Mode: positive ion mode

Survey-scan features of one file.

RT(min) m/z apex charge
0.26 265.146 5.3e4 1
0.27 203.223 6.8e5 1
0.28 129.139 1.6e5 1
0.29 112.111 1.1e5 1
0.30 146.164 7.8e4 1
0.31 110.008 4.1e5 1
0.31 128.019 2.5e5 -
0.31 242.002 2.2e5 1
0.31 223.990 1.5e5 -
0.31 123.040 7.5e4 1
0.31 260.010 6.6e4 -
0.32 130.087 4.3e5 1
0.32 147.113 9.2e4 -
0.32 84.080 4.9e4 -
0.32 420.972 5.2e4 -
0.32 505.098 4.7e4 -
0.33 223.026 5.0e5 -
0.33 207.051 2.6e5 1
0.33 359.003 1.6e5 -
0.33 343.029 7.7e4 -
0.33 191.077 6.7e4 -
0.33 225.023 5.8e4 -
0.33 459.105 5.7e4 -
0.33 216.014 5.0e4 -
0.33 320.869 4.6e4 -
0.33 578.944 4.4e4 -
0.33 206.886 1.8e5 -
0.33 122.924 1.6e5 -
0.33 374.978 1.2e5 -
0.33 231.988 8.8e4 -
0.33 494.815 8.4e4 -
0.33 190.912 7.9e4 -
0.33 290.850 7.6e4 -
0.33 410.853 6.7e4 -
0.33 426.828 6.6e4 -
0.33 510.789 6.0e4 -
0.33 478.841 5.6e4 -
0.34 251.032 3.0e5 -
0.34 235.059 1.6e5 -
0.34 239.921 5.8e4 -
0.34 201.934 6.2e4 -
0.34 255.896 5.1e4 -
0.35 222.031 2.7e5 -
0.35 296.067 4.3e4 -
0.35 175.119 1.5e6 1
0.35 104.106 1.2e6 1
0.35 206.056 7.3e4 -
0.35 156.076 6.8e4 -
0.35 158.092 6.4e4 -
0.35 110.070 5.3e4 -
0.35 358.189 5.0e4 -
0.35 203.054 4.9e4 -
0.36 184.074 2.2e6 1
0.36 291.133 2.0e5 -
0.36 184.319 4.3e4 -
0.36 162.113 1.3e6 1
0.36 130.050 3.6e5 1
0.36 159.076 1.6e5 1
0.36 148.060 1.2e5 1
0.36 84.044 4.8e4 -
0.37 118.086 3.9e5 1
0.37 98.984 1.6e5 -
0.38 132.077 1.7e6 1
0.38 203.150 9.7e5 1
0.38 90.053 8.2e4 1
0.38 348.072 5.2e4 -
0.38 465.056 4.2e4 -
0.38 134.118 2.4e5 1
0.38 116.071 1.5e5 1
0.38 427.099 9.9e4 1
0.39 144.102 2.8e5 1
0.40 214.067 1.9e5 1
0.40 327.071 1.2e5 1
0.40 160.133 6.4e4 1
0.41 204.123 5.0e5 1
0.44 177.957 1.2e5 -
0.52 84.959 1.0e6 -
0.54 113.036 1.8e5 -
0.54 327.068 1.4e5 1
0.54 241.013 4.8e4 -
0.55 112.050 4.4e4 -
0.55 174.992 1.4e5 1
0.56 169.035 1.2e5 -
0.56 204.123 4.3e5 1
0.57 123.056 1.4e6 1
0.58 133.032 2.2e5 1
0.58 150.059 8.5e4 1
0.60 137.048 4.4e6 -
0.60 138.048 5.3e5 1
0.60 220.999 2.2e5 1
0.60 159.027 2.0e5 1
0.60 119.035 1.8e5 -
0.60 137.317 1.6e5 -
0.60 137.898 6.9e4 -
0.60 110.034 5.8e4 -
0.60 357.036 5.8e4 -
0.60 311.030 4.6e4 1
0.60 374.025 4.3e4 -
0.68 153.041 1.1e6 -
0.68 130.050 6.5e4 -
0.68 136.014 5.4e4 -
0.68 154.041 4.2e4 -
0.69 348.072 1.6e5 1
0.69 236.995 5.2e4 -
0.74 248.149 5.9e4 -
0.76 202.180 7.0e4 1
0.82 113.034 6.5e4 -
0.83 152.056 7.1e4 -
0.83 261.057 5.2e4 -
0.84 329.028 1.6e5 1
0.85 267.059 4.2e5 1
0.86 136.076 6.3e5 -
0.86 165.055 4.3e5 1
0.86 123.044 2.5e5 1
0.86 147.044 1.7e5 1
0.86 91.054 6.3e4 1
0.86 95.049 5.9e4 1
0.87 182.081 3.9e5 1
0.87 119.048 2.3e5 1
0.88 248.149 5.0e4 1
0.92 189.007 5.3e4 -
0.97 176.038 6.9e4 1
1.00 132.102 1.1e5 1
1.00 216.056 8.1e4 -
1.01 86.096 5.6e4 1
1.02 214.919 1.1e6 1
1.02 84.960 1.1e6 -
1.04 216.053 5.6e4 -
1.26 268.103 5.6e4 1
1.34 125.987 1.4e5 1
1.47 152.058 1.2e5 -
1.48 307.045 9.9e4 -
1.48 137.047 4.0e5 1
1.48 559.150 7.8e4 1
1.49 291.070 2.9e5 1
1.52 214.919 1.1e6 1
1.52 84.960 1.0e6 1
1.52 238.886 1.2e5 -
1.52 232.929 9.9e4 -
1.53 214.089 7.5e4 -
1.67 173.078 1.4e5 1
1.75 143.997 1.2e5 1
1.78 188.066 9.2e4 1
1.88 152.056 5.5e4 -
1.90 120.083 3.2e6 1
1.90 166.086 6.3e5 1
1.90 95.050 9.2e4 1
1.90 369.110 7.6e4 1
1.90 250.038 7.5e4 1
1.90 120.336 7.3e4 -
1.90 149.061 4.7e4 1
1.91 103.055 8.3e5 1
1.91 118.064 9.4e4 -
1.91 102.046 4.3e4 -
1.93 320.097 2.4e5 1
1.93 367.148 6.0e4 1
1.97 488.235 1.1e5 1
2.00 143.997 7.9e4 -
2.02 214.919 1.1e6 1
2.02 84.960 9.7e5 -
2.02 186.924 2.1e5 -
2.02 344.879 2.0e5 -
2.02 232.930 1.0e5 -
2.02 298.045 8.9e4 1
2.04 427.226 8.0e4 2
2.10 172.073 6.1e5 1
2.10 128.047 1.4e5 -
2.11 217.107 9.1e5 1
2.13 230.141 8.8e4 -
2.14 384.116 6.5e4 1
2.17 230.054 5.8e4 -
2.22 232.157 8.2e4 -
2.22 297.171 1.2e5 2
2.22 417.245 6.7e4 1
2.23 365.213 2.5e5 2
2.30 261.133 1.0e5 -
2.30 125.987 1.5e5 -
2.34 188.071 2.2e6 1
2.34 146.060 3.8e5 1
2.34 144.081 2.1e5 1
2.34 118.066 1.9e5 1
2.34 205.097 9.1e4 1
2.34 170.060 7.8e4 1
2.34 159.092 5.1e4 -
2.34 143.074 4.8e4 -
2.34 188.318 4.6e4 -
2.34 117.057 4.6e4 -
2.34 132.081 4.4e4 1
2.42 261.147 6.8e4 -
2.44 305.158 5.8e4 1
2.45 155.155 4.5e4 1
2.45 143.998 6.0e4 -
2.49 477.561 5.6e4 3
2.50 520.243 7.1e4 3
2.50 760.883 5.0e4 2
2.52 214.919 1.1e6 1
2.52 84.960 9.2e5 -
2.52 186.924 2.0e5 -
2.52 232.930 1.0e5 -
2.52 298.045 6.3e4 -
2.52 279.096 5.4e4 -
2.52 213.985 4.5e4 -
2.53 510.585 6.7e5 3
2.53 765.373 9.3e4 2
2.53 523.234 7.5e4 3
2.53 392.680 6.3e4 -
2.56 349.184 4.8e4 1
2.60 709.795 6.1e4 1
2.61 709.937 8.5e4 -
2.61 710.078 8.2e4 -
2.61 710.220 6.6e4 -
2.61 828.091 6.2e4 1
2.61 652.806 3.1e5 2
2.61 448.188 6.5e4 3
2.62 316.212 1.3e5 1
2.69 543.617 1.7e5 3
2.70 758.973 5.8e4 1
2.70 777.888 5.7e4 2
2.70 759.171 4.5e4 -
2.71 758.775 4.7e4 1
2.78 397.227 1.1e5 2
2.86 565.607 7.4e4 3
2.87 469.501 4.4e4 2
2.87 469.750 4.4e4 -
2.88 520.803 2.6e5 2
2.88 393.203 2.4e5 2
2.88 393.452 2.1e5 -
2.88 523.937 1.3e5 3
2.88 469.754 4.3e4 -
2.94 564.319 4.7e4 2
2.95 448.214 1.6e5 3
2.95 599.845 5.2e4 2
3.02 214.919 1.1e6 1
3.02 84.960 9.6e5 -
3.02 344.879 1.9e5 -
3.02 232.930 1.0e5 -
3.07 258.215 9.9e4 2
3.07 515.420 6.1e4 1
3.11 726.342 4.8e4 2
3.12 470.761 1.2e5 2
3.17 182.191 2.2e5 1
3.18 241.105 4.9e4 1
3.26 622.348 8.3e4 2
3.33 769.250 7.9e4 -
3.33 845.968 5.9e4 -
3.33 769.431 5.4e4 -
3.33 705.227 7.3e4 -
3.33 846.068 5.6e4 -
3.33 846.170 5.1e4 -
3.33 705.395 4.7e4 -
3.34 705.144 7.4e4 -
3.34 705.311 5.8e4 -
3.52 214.919 9.6e5 -
3.52 84.960 8.8e5 -
3.52 344.879 1.8e5 -
3.52 298.044 4.7e4 -
3.54 218.212 1.2e5 1
3.55 712.051 4.8e4 3
3.60 695.881 7.0e4 2
3.62 233.080 1.0e5 1
4.01 214.920 1.0e6 -
4.01 84.960 9.3e5 -
4.01 279.096 5.1e4 -
4.01 298.045 4.5e4 -
4.06 595.173 4.2e4 -
4.06 603.972 5.4e4 1
4.06 602.986 4.5e4 -
4.07 612.980 4.4e4 -
4.07 612.780 5.7e4 -
4.07 611.790 4.8e4 -
4.08 621.583 6.8e4 -
4.08 620.595 6.2e4 -
4.08 621.386 4.9e4 -
4.08 620.796 4.6e4 -
4.08 621.786 4.6e4 -
4.08 630.388 7.4e4 -
4.08 629.401 6.8e4 -
4.08 630.594 6.1e4 -
4.08 630.193 5.2e4 -
4.09 638.406 6.5e4 -
4.09 639.398 6.3e4 1
4.09 629.599 5.7e4 -
4.09 631.384 5.0e4 -
4.09 638.004 4.3e4 -
4.09 639.194 8.2e4 -
4.09 638.201 6.4e4 -
4.09 638.998 6.4e4 -
4.09 640.187 5.2e4 -
4.10 647.999 8.4e4 -
4.10 647.008 6.7e4 -
4.10 648.202 6.1e4 -
4.10 647.800 5.2e4 -
4.10 647.206 5.2e4 -
4.10 551.167 5.2e4 1
4.10 543.010 4.8e4 -
4.10 656.809 7.5e4 -
4.10 655.815 6.7e4 -
4.10 657.006 6.2e4 -
4.10 656.013 6.1e4 -
4.10 656.607 5.6e4 -
4.10 550.342 5.1e4 3
4.10 550.177 5.0e4 3
4.10 655.614 4.4e4 -
4.11 665.611 8.0e4 -
4.11 557.681 7.3e4 -
4.11 664.620 6.6e4 -
4.11 665.812 6.1e4 -
4.11 664.820 5.5e4 -
4.11 665.412 5.5e4 -
4.11 558.511 5.1e4 -
4.11 666.605 4.8e4 -
4.11 557.519 4.6e4 3
4.12 674.415 8.2e4 1
4.12 565.187 8.0e4 -
4.12 674.617 7.3e4 1
4.12 673.426 6.9e4 -
4.12 565.849 5.9e4 3
4.12 673.627 5.8e4 -
4.12 674.213 5.1e4 1
4.12 565.680 5.0e4 3
4.12 564.194 5.0e4 3
4.12 564.851 4.4e4 2
4.12 683.221 7.0e4 1
4.12 682.228 6.3e4 -
4.12 683.419 5.9e4 1
4.12 571.698 5.1e4 3
4.13 579.690 1.0e5 -
4.13 579.860 8.4e4 2
4.13 572.355 8.1e4 3
4.13 573.185 7.6e4 -
4.13 692.031 7.4e4 -
4.13 683.425 7.0e4 -
4.13 682.430 6.7e4 -
4.13 691.236 6.6e4 -
4.13 571.531 6.5e4 2
4.13 572.190 6.3e4 3
4.13 683.019 4.9e4 1
4.13 580.688 7.4e4 -
4.13 580.523 6.9e4 -
4.13 579.533 6.9e4 2
4.13 586.211 6.6e4 3
4.13 692.227 6.1e4 1
4.13 691.032 5.9e4 -
4.13 700.044 5.5e4 -
4.13 578.873 4.8e4 3
4.13 693.023 4.7e4 -
4.13 691.827 4.6e4 1
4.13 587.364 4.5e4 3
4.14 587.035 1.2e5 -
4.14 594.375 9.7e4 3
4.14 594.535 9.2e4 -
4.14 700.835 7.3e4 -
4.14 587.858 6.7e4 3
4.14 586.866 6.5e4 3
4.14 593.709 6.4e4 2
4.14 708.645 6.0e4 -
4.14 699.840 5.6e4 -
4.14 584.191 4.8e4 -
4.14 586.040 4.7e4 3
4.14 590.700 4.6e4 -
4.14 595.194 8.3e4 1
4.14 593.547 8.0e4 2
4.14 709.636 6.9e4 -
4.14 595.363 6.3e4 -
4.14 708.847 5.8e4 -
4.14 709.839 5.2e4 -
4.14 701.028 4.9e4 1
4.15 601.711 1.2e5 -
4.15 594.545 7.9e4 2
4.15 602.534 7.7e4 -
4.15 601.048 6.6e4 -
4.15 595.204 6.5e4 -
4.15 602.049 6.2e4 1
4.15 718.443 6.1e4 -
4.15 609.869 5.5e4 3
4.15 600.885 5.4e4 3
4.15 718.644 5.3e4 -
4.15 717.449 4.6e4 -
4.15 726.255 4.5e4 -
4.15 717.653 4.5e4 -
4.15 609.051 1.1e5 -
4.15 609.876 6.8e4 3
4.15 608.223 6.8e4 3
4.15 601.541 6.6e4 3
4.15 608.880 6.5e4 3
4.15 727.247 6.0e4 -
4.15 727.446 4.5e4 -
4.15 609.378 4.5e4 3
4.15 608.055 4.4e4 3
4.15 726.453 4.3e4 -
4.16 616.383 8.9e4 3
4.16 617.210 7.4e4 -
4.16 615.561 6.9e4 2
4.16 616.219 6.7e4 3
4.16 615.725 6.5e4 -
4.16 617.378 5.7e4 -
4.16 624.056 5.1e4 -
4.16 736.056 5.1e4 -
4.16 736.259 5.0e4 -
4.16 735.061 4.3e4 -
